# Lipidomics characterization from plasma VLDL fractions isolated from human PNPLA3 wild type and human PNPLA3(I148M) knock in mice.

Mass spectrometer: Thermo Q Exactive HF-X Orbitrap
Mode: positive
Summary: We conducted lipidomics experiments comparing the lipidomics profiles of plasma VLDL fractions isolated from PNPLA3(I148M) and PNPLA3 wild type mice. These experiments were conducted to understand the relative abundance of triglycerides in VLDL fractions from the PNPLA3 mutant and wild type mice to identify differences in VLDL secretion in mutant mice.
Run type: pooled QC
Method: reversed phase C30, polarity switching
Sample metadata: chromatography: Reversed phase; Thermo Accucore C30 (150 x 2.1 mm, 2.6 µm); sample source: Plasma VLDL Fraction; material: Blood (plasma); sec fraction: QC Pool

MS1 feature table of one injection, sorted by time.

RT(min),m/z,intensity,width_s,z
17.03,816.648,2.4e5,19,-
17.09,728.677,1.8e5,5,-
17.10,754.694,2.4e5,6,-
17.10,553.481,2.0e5,9,-
17.11,729.689,2.9e5,6,-
17.11,940.852,2.9e5,5,-
17.11,727.681,1.9e5,5,-
17.11,385.292,1.8e5,9,-
17.13,558.488,7.1e5,9,1
17.14,782.605,6.7e5,6,-
17.14,552.477,4.6e5,10,-
17.14,961.830,4.1e5,6,1
17.14,939.848,4.0e5,7,-
17.14,508.491,3.0e5,81,-
17.14,790.631,2.8e5,12,-
17.14,623.501,1.8e5,10,-
17.14,549.484,2.7e5,10,-
17.14,941.860,2.1e5,6,1
17.16,783.609,3.4e5,6,1
17.17,810.684,3.2e5,6,-
17.18,305.029,1.8e5,77,-
17.19,800.652,2.2e5,16,-
17.21,809.651,1.9e5,9,-
17.26,341.193,1.8e5,244,-
17.27,290.182,1.8e5,61,-
17.31,634.540,4.0e5,6,1
17.31,758.605,3.4e5,6,1
17.32,295.249,1.8e5,22,-
17.33,639.496,3.0e5,7,1
17.35,279.181,1.8e5,81,-
17.35,503.493,2.8e5,122,-
17.36,456.420,1.9e5,10,-
17.37,784.665,4.1e5,6,1
17.37,735.637,1.8e5,111,-
17.43,322.186,2.8e5,399,-
17.45,815.693,2.1e5,12,-
17.49,615.580,2.6e5,7,1
17.51,593.597,3.2e5,6,-
17.57,246.101,6.3e5,406,-
17.58,766.655,5.1e5,9,1
17.58,771.610,4.5e5,10,1
17.58,542.426,1.8e5,14,-
17.59,797.626,2.0e5,6,-
17.60,230.124,4.0e5,322,-
17.60,248.045,2.2e5,48,-
17.60,339.177,1.8e5,65,-
17.60,288.922,1.8e5,32,-
17.60,987.227,3.5e5,4,1
17.60,1001.206,2.5e5,4,1
17.60,1039.302,2.0e5,3,-
17.60,1032.290,2.0e5,5,-
17.60,268.102,1.8e5,62,-
17.60,246.120,1.8e5,34,-
17.61,1023.301,6.2e5,5,1
17.61,245.064,3.4e5,5,-
17.61,245.314,2.9e5,5,-
17.61,245.563,2.6e5,5,-
17.61,615.487,2.4e5,99,-
17.61,981.397,2.3e5,4,-
17.61,245.322,2.2e5,6,-
17.61,245.072,2.1e5,4,-
17.61,414.269,1.9e5,48,-
17.61,245.814,1.9e5,3,-
17.61,241.129,1.8e5,100,-
17.61,245.571,1.8e5,5,-
17.62,1021.304,3.0e5,5,-
17.63,1022.302,5.3e5,5,-
17.63,225.065,2.0e5,2,-
17.63,269.160,1.9e5,47,-
17.63,1031.289,1.8e5,4,-
17.64,1038.303,3.0e5,5,-
17.64,210.179,2.0e5,131,-
17.64,956.875,2.1e5,4,-
17.64,577.514,2.0e5,51,-
17.64,659.513,1.8e5,8,-
17.66,939.849,6.5e5,7,1
17.67,919.880,1.8e5,6,-
17.68,941.858,3.9e5,6,-
17.70,964.909,2.1e5,162,-
17.75,564.533,4.2e5,88,1
17.75,289.162,2.0e5,30,-
17.75,688.520,1.8e5,55,-
17.77,676.602,3.0e5,7,1
17.77,542.426,1.8e5,24,-
17.85,604.546,2.0e5,16,-
17.93,295.249,1.8e5,10,-
17.94,1012.937,4.8e5,6,1
17.94,1055.943,4.0e5,6,1
17.94,985.904,3.7e5,3,-
17.94,1028.932,1.8e5,15,-
17.95,1011.917,2.1e5,7,-
17.96,992.871,1.9e5,6,-
17.97,744.592,2.3e5,5,1
17.97,1026.931,2.1e5,7,-
17.99,670.610,2.7e5,5,-
18.00,648.628,6.1e5,6,1
18.00,551.240,1.9e5,26,-
18.03,279.181,2.1e5,59,-
18.07,313.161,1.8e5,27,-
18.11,437.193,1.8e5,10,-
18.12,244.140,1.9e5,32,-
18.13,1121.338,5.6e5,6,-
18.13,1095.322,2.7e5,5,-
18.13,264.068,2.4e5,4,-
18.14,714.687,3.7e5,5,1
18.14,263.818,2.7e5,5,-
18.14,263.568,2.6e5,5,-
18.14,393.333,2.2e5,31,-
18.14,1055.429,2.0e5,2,-
18.14,264.318,2.0e5,4,-
18.14,263.577,1.8e5,4,-
18.14,1096.322,4.7e5,5,1
18.14,719.645,4.6e5,6,1
18.14,1075.227,3.0e5,4,1
18.14,1061.244,2.7e5,6,1
18.14,369.297,2.0e5,128,-
18.14,263.827,1.9e5,4,-
18.14,554.533,1.8e5,40,-
18.15,255.218,1.8e5,37,-
18.16,1078.225,2.6e5,4,-
18.16,1099.324,2.5e5,5,-
18.18,644.595,1.8e5,5,-
18.18,469.393,1.8e5,142,-
18.18,985.883,5.0e5,27,-
18.18,622.614,4.3e5,5,1
18.18,744.671,2.0e5,89,-
18.22,226.174,3.8e5,435,-
18.22,341.266,3.1e5,244,-
18.22,207.085,2.1e5,158,-
18.26,369.350,1.8e5,16,-
18.29,287.146,1.8e5,52,-
18.30,422.383,3.2e5,390,-
18.30,705.590,2.2e5,153,-
18.32,576.515,2.2e5,83,-
18.34,837.681,1.8e5,4,-
18.36,812.697,2.3e5,5,-
18.37,761.671,1.8e5,45,-
18.38,425.366,1.9e5,160,-
18.44,457.277,1.9e5,102,-
18.46,517.509,2.8e5,43,-
18.48,1026.930,4.8e5,5,1
18.48,1011.917,2.9e5,8,-
18.48,1052.947,2.8e5,6,-
18.48,554.532,2.0e5,27,-
18.49,577.548,2.0e5,36,-
18.49,665.599,1.8e5,4,-
18.50,213.171,1.8e5,42,-
18.55,339.177,2.0e5,102,-
18.56,282.072,2.3e5,4,-
18.56,280.176,2.2e5,81,-
18.56,249.155,1.8e5,92,-
18.56,425.287,1.8e5,237,-
18.57,1170.340,3.6e5,5,1
18.57,1151.244,2.9e5,5,1
18.57,550.538,2.7e5,151,-
18.57,282.322,2.2e5,6,-
18.57,266.196,1.9e5,5,-
18.57,1136.264,2.5e5,4,1
18.57,282.572,2.3e5,4,-
18.57,282.582,2.0e5,4,-
18.58,1195.357,4.2e5,5,-
18.58,265.003,1.9e5,44,-
18.58,1149.244,1.9e5,5,-
18.58,453.325,1.9e5,159,-
18.59,1150.245,3.0e5,4,-
18.60,536.522,6.7e5,38,1
18.62,252.144,1.8e5,23,-
18.65,636.629,2.1e5,4,-
18.68,684.612,2.1e5,89,-
18.69,241.095,1.8e5,54,-
18.75,744.672,1.8e5,72,-
18.77,293.269,1.9e5,93,-
18.80,606.602,3.3e5,69,-
18.81,512.301,1.8e5,74,-
18.87,344.176,3.0e5,218,-
18.87,295.212,1.9e5,35,-
18.90,605.600,4.9e5,103,-
18.91,399.308,3.8e5,175,-
19.01,269.160,1.8e5,39,-
19.02,355.281,6.7e5,365,1
19.05,413.266,4.8e5,302,-
19.06,337.234,1.9e5,50,-
19.06,746.563,1.9e5,32,-
19.06,531.525,3.4e5,63,-
19.06,283.224,3.0e5,110,-
19.07,294.939,1.8e5,39,-
19.08,232.154,2.2e5,173,-
19.08,219.145,2.0e5,149,-
19.09,672.626,2.5e5,4,1
19.09,632.634,2.2e5,2,-
19.10,650.644,5.7e5,5,1
19.10,215.125,4.1e5,337,-
19.13,945.695,2.0e5,5,-
19.16,700.605,3.5e5,18,-
19.16,991.758,2.5e5,6,-
19.18,990.753,3.7e5,5,-
19.18,995.911,2.6e5,6,1
19.19,679.575,5.8e5,100,-
19.19,1017.893,3.1e5,7,1
19.19,243.156,2.1e5,335,-
19.19,437.193,2.0e5,86,-
19.19,268.139,1.8e5,62,-
19.20,369.350,2.3e5,11,-
19.20,690.696,1.8e5,4,-
19.21,252.181,2.0e5,96,-
19.21,309.130,1.8e5,17,-
19.21,313.161,1.8e5,41,-
19.24,719.649,1.9e5,18,-
19.28,812.655,4.6e5,5,1
19.28,686.439,1.9e5,120,-
19.29,415.303,2.4e5,26,-
19.30,323.145,1.8e5,67,-
19.31,817.610,2.9e5,6,1
19.32,202.138,2.0e5,98,-
19.32,717.613,1.8e5,30,-
19.36,1037.791,1.9e5,4,1
19.37,916.739,5.8e5,12,1
19.37,971.710,4.7e5,5,-
19.40,1016.769,4.1e5,5,1
19.40,972.713,3.1e5,5,-
19.40,890.723,2.7e5,10,1
19.40,562.575,3.2e5,96,-
19.42,215.079,3.3e5,188,-
19.43,325.198,1.8e5,8,-
19.44,369.350,2.0e5,32,-
19.44,840.708,1.8e5,10,-
19.46,726.610,2.0e5,56,-
19.48,295.212,2.1e5,9,-
19.51,388.254,2.2e5,258,-
19.52,661.607,1.8e5,16,-
19.57,226.130,2.0e5,56,-
19.58,205.075,2.1e5,181,-
19.60,1013.791,4.6e5,5,1
19.61,866.723,4.6e5,12,1
19.61,1063.808,2.8e5,4,1
19.61,241.202,2.2e5,205,-
19.62,250.177,7.0e5,277,-
19.62,997.725,6.2e5,5,1
19.62,313.116,1.9e5,92,-
19.62,325.198,1.9e5,42,-
19.62,287.146,1.8e5,91,-
19.62,564.556,5.0e5,49,-
19.62,248.045,2.1e5,89,-
19.62,390.297,1.8e5,44,-
19.63,406.329,3.4e5,163,-
19.63,246.120,1.9e5,17,-
19.63,624.611,1.8e5,11,-
19.64,282.117,1.9e5,60,-
19.65,604.546,2.2e5,32,-
19.65,680.578,3.2e5,28,-
19.66,565.557,3.5e5,16,-
19.66,266.172,2.5e5,106,-
19.66,817.711,1.8e5,12,-
19.67,582.564,2.5e5,42,-
19.69,893.742,6.3e5,8,-
19.69,761.671,2.1e5,68,-
19.69,327.177,1.8e5,65,-
19.69,637.624,1.8e5,5,-
19.70,443.183,3.2e5,131,-
19.70,897.694,2.3e5,9,1
19.70,659.604,2.0e5,89,-
19.71,816.708,2.9e5,12,-
19.71,272.969,1.8e5,73,-
19.72,294.227,2.5e5,119,-
19.72,916.739,2.3e5,6,1
19.72,679.634,1.8e5,7,-
19.72,371.276,7.0e5,291,1
19.72,341.193,2.0e5,58,-
19.73,770.690,2.1e5,95,-
19.74,275.123,3.7e5,135,-
19.74,605.578,2.0e5,25,-
19.76,689.640,2.5e5,89,-
19.77,791.691,1.8e5,20,-
19.77,676.661,2.3e5,24,-
19.77,290.233,2.1e5,115,-
19.77,337.234,2.0e5,44,-
19.77,875.755,1.8e5,4,-
19.81,235.130,2.4e5,117,-
19.81,309.130,1.9e5,33,-
19.82,1039.807,5.7e5,5,1
19.84,665.600,1.9e5,3,-
19.85,995.788,3.1e5,6,1
19.85,705.591,2.0e5,7,-
19.86,313.116,1.8e5,17,-
19.87,679.635,1.8e5,9,-
19.87,870.745,3.6e5,9,-
19.89,873.694,4.0e5,7,1
19.89,939.776,2.2e5,4,-
19.89,925.714,2.1e5,15,-
19.90,842.723,4.9e5,20,-
19.90,272.154,2.4e5,113,-
19.90,381.149,2.1e5,45,-
19.91,897.694,2.3e5,9,-
19.91,761.670,2.2e5,4,-
19.91,545.540,3.2e5,53,-
19.92,268.176,2.2e5,205,-
19.93,705.638,4.8e5,136,-
19.93,760.666,4.5e5,40,-
19.93,989.794,3.2e5,8,1
19.93,237.133,2.2e5,105,-
19.94,633.631,6.9e5,91,-
19.94,213.109,3.1e5,223,-
19.95,249.155,2.2e5,35,-
19.95,421.351,1.8e5,18,-
19.95,409.312,2.9e5,95,-
19.96,817.711,2.4e5,7,-
19.96,665.599,2.0e5,5,-
19.96,329.193,2.0e5,194,-
19.97,301.162,1.9e5,116,-
19.97,430.364,1.8e5,31,-
19.98,900.713,5.2e5,4,-
19.98,965.791,3.3e5,6,1
19.98,289.162,2.1e5,137,-
19.98,940.881,2.0e5,2,-
19.99,965.699,3.0e5,8,1
19.99,323.145,2.0e5,2,-
20.00,973.801,2.3e5,11,-
20.00,901.715,1.8e5,3,-
20.02,877.783,3.3e5,5,1
20.02,725.687,2.2e5,62,-
20.03,452.358,2.0e5,17,-
20.04,265.202,2.0e5,120,-
20.05,307.249,1.8e5,89,-
20.06,240.145,1.9e5,23,-
20.06,345.188,1.8e5,127,-
20.07,744.671,1.8e5,8,-
20.08,726.610,1.9e5,45,-
20.08,437.193,1.8e5,16,-
20.09,966.795,2.5e5,8,-
20.10,873.694,4.8e5,6,-
20.10,679.634,2.1e5,6,-
20.10,761.670,2.0e5,2,-
20.10,204.159,1.8e5,30,-
20.11,899.710,6.9e5,8,-
20.12,999.742,3.3e5,5,1
20.12,255.085,2.9e5,298,-
20.12,939.776,2.6e5,6,-
20.13,874.698,2.8e5,6,-
20.13,1065.823,1.9e5,6,1
20.13,842.723,6.6e5,6,1
20.13,522.507,1.9e5,23,-
20.14,279.181,2.1e5,120,-
20.14,989.793,2.0e5,4,-
20.14,360.180,1.8e5,14,-
20.15,313.116,2.1e5,16,-
20.16,332.148,2.7e5,54,-
20.16,339.177,2.2e5,41,-
20.16,684.611,1.8e5,22,-
20.17,634.633,3.4e5,68,-
20.17,973.726,3.3e5,5,1
20.17,923.711,2.4e5,7,-
20.17,350.266,3.4e5,117,-
20.17,409.198,1.9e5,4,-
20.17,637.624,1.9e5,8,-
20.18,455.377,2.3e5,53,-
20.18,785.687,2.2e5,36,-
20.18,252.181,1.8e5,6,-
20.19,248.124,2.0e5,69,-
20.20,932.770,3.9e5,6,-
20.20,823.678,3.1e5,8,1
20.20,477.478,2.2e5,144,-
20.20,993.812,2.1e5,11,-
20.20,941.699,2.0e5,3,-
20.20,877.783,3.8e5,5,-
20.20,856.739,1.9e5,5,-
20.20,338.217,1.9e5,9,-
20.21,792.707,6.9e5,8,-
20.21,517.256,3.5e5,90,-
20.21,761.670,2.0e5,2,-
20.22,933.774,2.9e5,7,-
20.22,325.198,1.8e5,8,-
20.23,906.754,5.3e5,5,1
20.24,793.711,3.7e5,6,-
20.24,717.613,1.9e5,14,-
20.24,990.865,1.9e5,4,-
20.25,882.752,2.0e5,10,-
20.25,565.536,1.9e5,34,-
20.26,293.172,1.9e5,3,-
20.27,701.728,2.2e5,35,-
20.27,243.156,1.8e5,16,-
20.27,240.170,1.8e5,6,-
20.27,620.596,5.6e5,32,-
20.27,915.776,3.6e5,16,-
20.27,215.175,1.8e5,35,-
20.28,341.193,2.0e5,7,-
20.28,219.086,1.8e5,15,-
20.28,408.331,1.8e5,9,-
20.29,849.694,6.9e5,11,1
20.30,280.176,1.8e5,21,-
20.31,891.683,2.3e5,5,1
20.31,210.098,1.9e5,3,-
20.31,510.404,1.8e5,8,-
20.31,235.155,2.4e5,253,-
20.31,313.161,2.0e5,13,-
20.32,880.717,6.2e5,6,1
20.32,551.240,2.3e5,112,-
20.33,965.791,6.4e5,10,1
20.33,1041.823,5.9e5,6,1
20.33,998.809,3.3e5,9,-
20.33,759.672,2.4e5,113,-
